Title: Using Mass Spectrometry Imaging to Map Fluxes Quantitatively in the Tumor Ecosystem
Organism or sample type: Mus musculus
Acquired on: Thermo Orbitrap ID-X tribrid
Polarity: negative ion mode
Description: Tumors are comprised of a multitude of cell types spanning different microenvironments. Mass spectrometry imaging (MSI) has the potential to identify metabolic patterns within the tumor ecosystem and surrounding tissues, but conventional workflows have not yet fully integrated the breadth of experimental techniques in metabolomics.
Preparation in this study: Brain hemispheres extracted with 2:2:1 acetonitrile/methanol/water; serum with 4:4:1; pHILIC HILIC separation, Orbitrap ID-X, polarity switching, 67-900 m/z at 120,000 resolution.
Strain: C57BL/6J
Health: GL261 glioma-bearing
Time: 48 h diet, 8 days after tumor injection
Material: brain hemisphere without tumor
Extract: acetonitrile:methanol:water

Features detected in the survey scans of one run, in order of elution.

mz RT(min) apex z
272.883 4.49 8.6e3 -
383.047 4.49 8.3e3 1
195.906 4.49 4.6e3 -
322.009 4.49 3.8e3 -
372.970 4.49 3.6e3 -
396.865 4.49 3.3e3 -
253.032 4.49 3.2e3 -
371.083 4.49 2.7e3 -
150.040 4.49 2.6e3 -
340.070 4.49 2.5e3 -
257.026 4.49 2.4e3 -
79.957 4.49 2.2e3 -
354.960 4.49 2.0e3 -
283.030 4.49 1.9e3 -
273.883 4.49 1.7e3 -
336.898 4.52 1.3e4 -
92.034 4.52 1.2e4 -
254.012 4.52 1.1e4 -
222.098 4.52 6.6e3 -
154.945 4.52 6.5e3 -
401.057 4.52 6.2e3 -
474.843 4.52 6.0e3 -
390.981 4.52 2.7e3 -
175.061 4.52 2.2e3 -
546.934 4.52 2.0e3 -
115.076 4.52 2.0e3 -
610.793 4.52 2.0e3 -
192.911 4.52 1.8e3 -
415.876 4.52 1.7e3 -
350.860 4.52 1.6e3 -
242.078 4.56 1.5e4 -
130.931 4.56 8.1e3 -
194.940 4.56 7.2e3 -
173.495 4.56 5.3e3 -
805.380 4.56 3.4e3 3
256.079 4.56 2.6e3 -
255.076 4.56 2.3e3 -
88.040 4.59 7.2e3 -
276.932 4.59 6.9e3 -
604.285 4.59 4.8e3 -
257.083 4.59 3.1e3 -
611.040 4.59 2.6e3 -
115.040 4.59 2.3e3 -
338.895 4.59 1.8e3 -
185.082 4.59 1.7e3 -
116.928 4.62 3.5e4 -
77.970 4.62 9.4e3 -
114.936 4.62 7.6e3 -
604.034 4.62 6.7e3 2
250.105 4.62 6.4e3 -
75.009 4.62 6.0e3 -
92.022 4.62 5.7e3 -
96.985 4.62 5.7e3 -
96.970 4.62 4.3e3 -
264.060 4.62 3.7e3 -
76.971 4.62 3.1e3 -
611.290 4.62 2.6e3 -
109.041 4.62 2.5e3 -
189.077 4.62 2.5e3 -
328.964 4.62 2.3e3 -
364.984 4.62 2.2e3 -
93.973 4.62 1.9e3 -
93.001 4.65 2.7e4 -
96.977 4.65 2.5e4 -
101.024 4.65 2.0e4 -
75.962 4.65 1.7e4 -
94.983 4.65 8.9e3 -
603.783 4.65 6.4e3 2
94.983 4.65 5.6e3 -
100.986 4.65 5.4e3 -
249.102 4.65 5.1e3 -
251.109 4.65 4.8e3 -
155.002 4.65 4.7e3 -
102.056 4.65 4.6e3 -
296.082 4.65 4.6e3 -
225.065 4.65 4.4e3 -
295.079 4.65 3.9e3 -
93.019 4.65 3.9e3 -
103.042 4.65 3.9e3 -
87.003 4.65 3.8e3 -
297.086 4.65 3.8e3 -
248.099 4.65 3.8e3 -
247.095 4.65 3.6e3 -
170.997 4.65 3.4e3 -
156.006 4.65 3.0e3 -
152.996 4.65 2.9e3 -
294.076 4.65 2.8e3 -
246.092 4.65 2.7e3 -
107.934 4.65 2.5e3 -
114.030 4.65 2.5e3 -
80.975 4.65 2.4e3 -
293.072 4.65 2.3e3 -
89.941 4.65 2.1e3 -
292.069 4.65 1.9e3 -
153.030 4.65 1.9e3 -
115.033 4.65 1.8e3 -
377.047 4.65 1.6e3 -
139.043 4.68 1.4e4 -
243.062 4.68 1.4e4 1
327.057 4.68 1.1e4 -
